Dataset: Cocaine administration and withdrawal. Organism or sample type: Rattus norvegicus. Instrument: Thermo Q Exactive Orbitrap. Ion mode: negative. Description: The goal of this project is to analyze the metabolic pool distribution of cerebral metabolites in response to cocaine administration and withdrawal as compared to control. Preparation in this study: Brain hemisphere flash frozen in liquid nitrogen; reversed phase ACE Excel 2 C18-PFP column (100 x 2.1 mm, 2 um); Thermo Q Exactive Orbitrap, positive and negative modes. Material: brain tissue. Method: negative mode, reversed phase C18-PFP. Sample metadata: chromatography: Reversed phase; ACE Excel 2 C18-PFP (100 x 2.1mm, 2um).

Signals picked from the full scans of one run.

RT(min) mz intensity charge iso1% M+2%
6.00 257.3 1.3e4 - - -
6.00 938.9 1.1e4 - - -
6.00 455.3 9.6e3 - - -
6.00 545.4 7.7e3 - - -
6.00 203.2 7.0e3 - - -
6.01 687.9 5.0e4 - - -
6.01 898.1 3.8e4 1 56 -
6.01 261.3 2.3e4 - - -
6.01 557.6 2.3e4 - - -
6.01 269.4 2.1e4 - - -
6.01 85.0 1.6e4 - - -
6.01 771.9 1.4e4 - - -
6.01 639.5 1.0e4 - - -
6.01 453.4 1.0e4 - - -
6.01 441.4 9.0e3 - - -
6.01 602.4 6.7e3 - - -
6.01 731.1 2.7e4 - - -
6.01 603.4 2.6e4 - - -
6.01 604.9 2.5e4 - - -
6.01 598.8 2.3e4 - - -
6.01 695.0 2.0e4 - - -
6.01 563.8 1.7e4 - - -
6.01 680.1 1.3e4 - - -
6.01 169.2 1.3e4 - - -
6.01 652.3 1.2e4 - - -
6.01 452.6 1.1e4 - - -
6.01 532.9 1.0e4 - - -
6.01 916.6 9.6e3 - - -
6.02 558.2 3.4e4 - - -
6.02 636.7 3.1e4 - - -
6.02 631.5 2.9e4 - - -
6.02 685.0 2.1e4 - - -
6.02 343.3 1.8e4 - - -
6.02 89.0 1.7e4 - - -
6.02 684.1 1.7e4 - - -
6.02 617.9 1.7e4 - - -
6.02 852.4 1.5e4 1 58 -
6.02 519.5 1.4e4 - - -
6.02 968.4 1.1e4 - - -
6.02 535.3 1.0e4 - - -
6.02 611.4 1.0e4 - - -
6.02 878.6 1.0e4 - - -
6.03 556.2 5.5e4 - - -
6.03 956.4 4.5e4 1 39 -
6.03 359.4 3.7e4 - - -
6.03 284.3 3.7e4 - - -
6.03 241.3 2.4e4 - - -
6.03 461.4 2.4e4 - - -
6.03 970.3 2.3e4 - - -
6.03 637.4 1.9e4 - - -
6.03 649.6 1.9e4 - - -
6.03 689.1 1.6e4 - - -
6.03 428.9 1.4e4 - - -
6.03 850.6 1.2e4 - - -
6.03 787.9 1.1e4 - - -
6.03 316.3 1.0e4 - - -
6.03 457.5 9.8e3 - - -
6.03 430.4 9.1e3 - - -
6.03 776.5 8.7e3 - - -
6.03 761.6 3.5e4 - - -
6.03 400.0 3.4e4 - - -
6.03 385.0 2.4e4 - - -
6.03 520.5 2.0e4 - - -
6.03 607.6 1.9e4 - - -
6.03 498.4 1.9e4 - - -
6.03 453.6 1.8e4 - - -
6.03 732.8 1.8e4 1 73 -
6.03 773.6 1.5e4 - - -
6.03 956.2 1.5e4 - - -
6.03 475.4 1.4e4 - - -
6.03 523.4 1.4e4 - - -
6.03 177.2 9.2e3 - - -
6.03 383.4 9.1e3 - - -
6.03 302.3 9.0e3 - - -
6.03 601.2 8.6e3 - - -
6.04 717.5 5.5e4 - - -
6.04 603.9 5.5e4 - - -
6.04 386.2 5.3e4 1 24 -
6.04 678.9 2.1e4 - - -
6.04 293.2 2.0e4 - - -
6.04 591.7 1.7e4 - - -
6.04 891.3 1.7e4 - - -
6.04 594.2 1.6e4 - - -
6.04 957.8 1.5e4 - - -
6.04 367.2 1.4e4 - - -
6.04 590.6 1.3e4 - - -
6.04 640.9 1.1e4 - - -
6.04 935.5 7.7e3 - - -
6.04 510.7 7.2e3 - - -
6.05 659.6 4.8e4 - - -
6.05 790.6 3.3e4 - - -
6.05 679.7 2.7e4 1 70 -
6.05 627.2 2.5e4 - - -
6.05 647.6 2.2e4 - - -
6.05 273.3 2.2e4 - - -
6.05 826.0 2.2e4 - - -
6.05 569.6 2.1e4 - - -
6.05 409.6 1.9e4 - - -
6.05 612.2 1.5e4 1 36 -
6.05 924.7 1.4e4 - - -
6.05 610.4 1.4e4 - - -
6.05 984.9 1.0e4 - - -
6.05 869.9 1.0e4 1 88 -
6.05 969.7 9.3e3 - - -
6.05 507.7 8.4e3 - - -
6.05 654.7 7.4e3 - - -
6.05 789.4 3.0e4 - - -
6.05 291.3 2.7e4 1 23 -
6.05 508.4 2.4e4 1 36 -
6.05 738.4 2.2e4 - - -
6.05 898.2 2.1e4 - - -
6.05 686.5 2.1e4 - - -
6.05 845.4 1.8e4 - - -
6.05 905.0 1.5e4 - - -
6.05 708.9 1.2e4 - - -
6.05 794.7 1.2e4 - - -
6.05 745.6 9.7e3 1 61 -
6.05 618.9 8.7e3 - - -
6.05 730.6 8.0e3 - - -
6.05 179.1 7.5e3 - - -
6.05 535.8 7.4e3 - - -
6.06 782.1 3.5e4 - - -
6.06 807.5 2.6e4 1 59 28
6.06 636.4 2.5e4 - - -
6.06 951.7 2.4e4 - - -
6.06 900.2 1.4e4 - - -
6.06 699.1 1.3e4 - - -
6.06 657.8 1.2e4 - - -
6.06 609.2 9.8e3 - - -
6.06 482.6 9.7e3 - - -
6.06 165.1 8.3e3 - - -
6.06 555.5 7.6e3 - - -
6.06 563.1 7.0e3 - - -
6.06 599.7 6.3e3 - - -
6.07 682.7 2.5e4 - - -
6.07 637.1 2.3e4 - - -
6.07 635.8 2.0e4 - - -
6.07 980.5 1.6e4 - - -
6.07 616.7 9.4e3 - - -
6.07 672.5 9.4e3 - - -
6.07 550.6 8.9e3 - - -
6.07 799.2 6.1e3 - - -
6.07 890.5 4.2e4 - - -
6.07 916.0 2.5e4 - - -
6.07 945.4 2.2e4 - - -
6.07 429.4 1.7e4 - - -
6.07 328.1 1.6e4 - - -
6.07 361.3 1.5e4 - - -
6.07 628.3 1.4e4 - - -
6.07 912.1 1.3e4 1 48 -
6.07 848.4 1.2e4 - - -
6.07 437.4 1.2e4 - - -
6.07 640.2 9.3e3 - - -
6.07 672.1 7.6e3 - - -
6.07 968.0 7.5e3 - - -
6.07 668.9 6.3e3 - - -
6.08 477.4 3.2e4 - - -
6.08 570.1 2.6e4 - - -
6.08 415.1 2.5e4 - - -
6.08 958.7 1.9e4 1 81 -
6.08 738.1 1.7e4 - - -
6.08 993.8 1.5e4 1 64 -
6.08 977.6 1.3e4 - - -
6.08 381.5 1.2e4 - - -
6.08 817.1 1.1e4 - - -
6.08 625.4 1.1e4 - - -
6.08 851.5 1.1e4 - - -
6.08 954.3 9.1e3 - - -
6.08 608.0 8.7e3 - - -
6.08 410.7 8.5e3 - - -
6.08 804.5 7.9e3 - - -
6.08 756.4 7.1e3 - - -
6.09 431.3 2.5e4 - - -
6.09 433.3 2.2e4 - - -
6.09 449.0 1.8e4 - - -
6.09 928.3 1.6e4 - - -
6.09 830.4 1.3e4 - - -
6.09 860.4 1.3e4 - - -
6.09 753.1 1.2e4 - - -
6.09 251.1 1.2e4 - - -
6.09 479.9 1.1e4 - - -
6.09 494.6 1.1e4 - - -
6.09 923.8 1.0e4 - - -
6.09 938.7 1.0e4 - - -
6.09 838.5 9.7e3 - - -
6.09 867.6 9.1e3 - - -
6.09 920.5 7.8e3 - - -
6.09 600.5 6.6e3 - - -
6.09 976.1 6.5e3 - - -
6.09 378.6 2.1e4 - - -
6.09 429.1 1.2e4 - - -
6.09 593.7 1.2e4 - - -
6.09 342.1 1.2e4 - - -
6.09 360.4 1.1e4 - - -
6.09 367.7 1.1e4 - - -
6.09 231.2 1.0e4 - - -
6.09 805.2 1.0e4 - - -
6.09 858.3 8.3e3 - - -
6.09 917.8 8.2e3 - - -
6.09 487.3 6.8e3 - - -
6.09 337.2 6.4e3 - - -
6.09 463.3 6.4e3 - - -
6.10 909.3 4.3e4 1 60 -
6.10 393.3 3.7e4 - - -
6.10 931.3 1.8e4 1 53 -
6.10 533.5 1.7e4 - - -
6.10 729.8 1.6e4 - - -
6.10 952.5 1.5e4 1 73 -
6.10 752.1 1.3e4 - - -
6.10 844.0 1.3e4 1 69 -
6.10 829.4 1.2e4 - - -
6.10 918.6 1.1e4 - - -
6.10 356.8 1.1e4 - - -
6.10 971.3 1.1e4 - - -
6.10 798.6 9.6e3 - - -
6.10 658.4 9.1e3 - - -
6.10 974.4 8.9e3 - - -
6.10 757.4 8.2e3 - - -
6.10 161.0 7.7e3 - - -
6.10 721.5 6.6e3 - - -
6.10 652.5 6.5e3 - - -
6.11 422.6 2.1e4 - - -
6.11 129.0 1.7e4 - - -
6.11 171.1 1.3e4 - - -
6.11 981.4 1.0e4 - - -
6.11 892.7 9.6e3 - - -
6.11 822.4 8.9e3 - - -
6.11 995.5 7.5e3 - - -
6.11 763.6 6.9e3 - - -
6.11 745.7 6.5e3 - - -
6.11 949.5 1.5e4 - - -
6.11 738.6 1.2e4 - - -
6.11 944.1 1.1e4 - - -
6.11 534.5 1.1e4 1 48 -
6.11 414.6 1.0e4 - - -
6.11 683.3 1.0e4 - - -
6.11 630.5 9.9e3 - - -
6.11 551.7 7.7e3 - - -
6.11 605.7 6.9e3 - - -
6.11 604.3 6.3e3 - - -
6.12 992.7 2.4e4 - - -
6.12 818.3 2.1e4 - - -
6.12 897.6 1.4e4 - - -
6.12 802.2 1.4e4 - - -
6.12 950.8 1.4e4 - - -
6.12 670.6 1.3e4 - - -
6.12 579.6 1.3e4 1 56 -
6.12 869.0 1.2e4 - - -
6.12 667.5 9.2e3 - - -
6.12 608.9 8.7e3 - - -
6.12 964.3 7.6e3 - - -
6.12 967.2 7.4e3 - - -
6.13 950.0 1.4e4 - - -
6.13 696.6 1.3e4 - - -
6.13 896.0 1.1e4 - - -
6.13 999.6 1.0e4 - - -
6.13 709.5 9.8e3 - - -
6.13 928.8 9.7e3 - - -
6.13 815.0 8.0e3 - - -
6.13 956.3 7.4e3 - - -
6.13 772.2 7.0e3 - - -
6.14 740.5 5.2e4 - - -
6.14 904.5 4.7e4 - - -
6.14 742.6 3.8e4 - - -
6.14 877.3 2.8e4 - - -
6.14 739.3 2.0e4 - - -
6.14 922.9 1.9e4 - - -
6.14 834.6 1.8e4 1 60 -
6.14 754.5 1.3e4 1 47 -
6.14 793.7 1.3e4 - - -
6.14 816.2 1.2e4 - - -
6.14 982.0 1.0e4 - - -
6.14 389.2 9.8e3 - - -
6.14 917.3 9.8e3 - - -
6.14 841.4 9.8e3 - - -
6.14 853.6 9.4e3 - - -
6.14 977.1 9.2e3 - - -
6.14 954.5 8.9e3 - - -
6.14 205.1 7.5e3 - - -
6.14 624.3 7.1e3 - - -
6.14 970.2 6.8e3 - - -
6.14 806.6 6.8e3 - - -
6.14 695.4 6.5e3 - - -
6.14 960.7 6.4e3 - - -
6.14 901.5 3.6e4 - - -
6.14 947.6 1.9e4 1 40 -
6.14 443.5 1.5e4 - - -
6.14 654.4 1.3e4 - - -
6.14 683.9 1.1e4 - - -
6.14 962.5 9.4e3 - - -
6.14 991.9 8.2e3 - - -
6.14 922.3 7.8e3 - - -
6.14 857.7 7.4e3 - - -
6.14 673.2 6.9e3 - - -
6.15 901.2 4.6e4 - - -
6.15 936.3 4.6e4 1 32 -
6.15 656.5 1.6e4 - - -
6.15 633.5 1.6e4 - - -
6.15 879.6 1.2e4 1 67 -
6.15 604.7 9.8e3 - - -
6.15 609.3 8.8e3 - - -
6.15 907.5 8.5e3 - - -
6.15 473.4 8.1e3 - - -
6.15 871.5 7.2e3 - - -
6.15 371.6 7.1e3 - - -
6.15 622.0 6.5e3 - - -
6.16 905.4 2.4e4 - - -
6.16 465.4 1.8e4 1 44 -
6.16 913.8 1.7e4 - - -
6.16 948.9 1.3e4 - - -
6.16 830.0 1.3e4 - - -
6.16 944.6 1.1e4 - - -
6.16 854.3 9.7e3 - - -
6.16 881.3 9.6e3 - - -
6.16 571.2 8.2e3 - - -
6.16 373.1 1.9e4 - - -
6.16 583.8 1.8e4 - - -
6.16 823.4 1.6e4 - - -
6.16 864.6 1.4e4 - - -
6.16 758.2 1.1e4 - - -
6.16 629.5 1.0e4 - - -
6.16 562.6 9.7e3 - - -
6.16 651.4 8.9e3 - - -
6.16 892.4 8.1e3 - - -
6.16 340.5 6.5e3 - - -
6.17 714.5 4.5e4 - - -
6.17 741.6 2.6e4 - - -
6.17 896.9 2.4e4 - - -
6.17 372.5 1.5e4 - - -
6.17 924.1 1.4e4 - - -
6.17 987.5 1.1e4 - - -
6.17 820.2 1.1e4 - - -
6.17 655.3 1.0e4 - - -
6.17 608.1 1.0e4 - - -
6.17 893.3 8.6e3 - - -
6.17 734.6 7.7e3 - - -
6.17 955.5 7.6e3 - - -
6.17 735.4 7.6e3 - - -
6.17 943.5 7.4e3 - - -
6.17 300.4 6.9e3 - - -
6.17 601.5 6.3e3 - - -
6.18 536.7 1.8e4 - - -
6.18 392.5 1.7e4 - - -
6.18 698.6 1.6e4 - - -
6.18 960.1 1.6e4 - - -
6.18 906.6 1.5e4 - - -
6.18 699.8 1.4e4 - - -
6.18 859.6 1.4e4 - - -
6.18 775.6 1.3e4 1 74 -
6.18 951.4 1.2e4 - - -
6.18 899.1 1.0e4 - - -
6.18 619.1 9.8e3 - - -
6.18 685.9 7.8e3 - - -
6.18 788.0 7.2e3 - - -
6.18 602.6 6.8e3 - - -
6.18 694.0 6.8e3 1 69 -
6.18 626.6 6.6e3 - - -
6.18 505.5 6.3e3 - - -
6.18 319.3 4.0e4 1 22 -
6.18 789.6 3.5e4 - - -
6.18 311.3 3.3e4 - - -
6.18 816.2 2.6e4 - - -
6.18 900.7 2.4e4 - - -
6.18 325.4 2.2e4 - - -
6.18 799.2 1.6e4 - - -
6.18 377.3 1.5e4 - - -
6.18 343.3 1.3e4 - - -
6.18 869.4 1.3e4 - - -
6.18 979.9 1.3e4 - - -
6.18 667.2 1.2e4 - - -
6.18 827.3 1.2e4 1 61 -
6.18 368.2 9.4e3 - - -
6.18 918.1 9.4e3 1 76 -
6.18 998.2 9.1e3 - - -
6.18 808.0 8.2e3 - - -
6.18 777.5 8.0e3 - - -
6.18 968.2 7.6e3 - - -
6.18 786.8 6.9e3 - - -
6.19 369.4 3.7e4 - - -
6.19 903.4 2.6e4 - - -
6.19 810.8 2.3e4 - - -
6.19 938.2 2.0e4 - - -
6.19 791.7 1.8e4 - - -
6.19 981.0 1.6e4 - - -
6.19 435.0 1.5e4 1 40 -
6.19 762.6 1.4e4 - - -
6.19 803.3 1.3e4 - - -
6.19 720.6 1.2e4 - - -
6.19 865.9 1.1e4 - - -
6.19 883.0 9.2e3 - - -
6.19 652.8 8.0e3 - - -
6.19 460.6 7.5e3 - - -
6.19 322.4 7.4e3 - - -
6.19 680.6 7.1e3 - - -
6.19 151.1 6.6e3 - - -
6.20 914.7 5.5e4 - - -
6.20 911.6 3.3e4 1 69 -
6.20 553.4 3.1e4 1 50 25
6.20 715.6 2.9e4 - - -
6.20 810.1 2.2e4 - - -
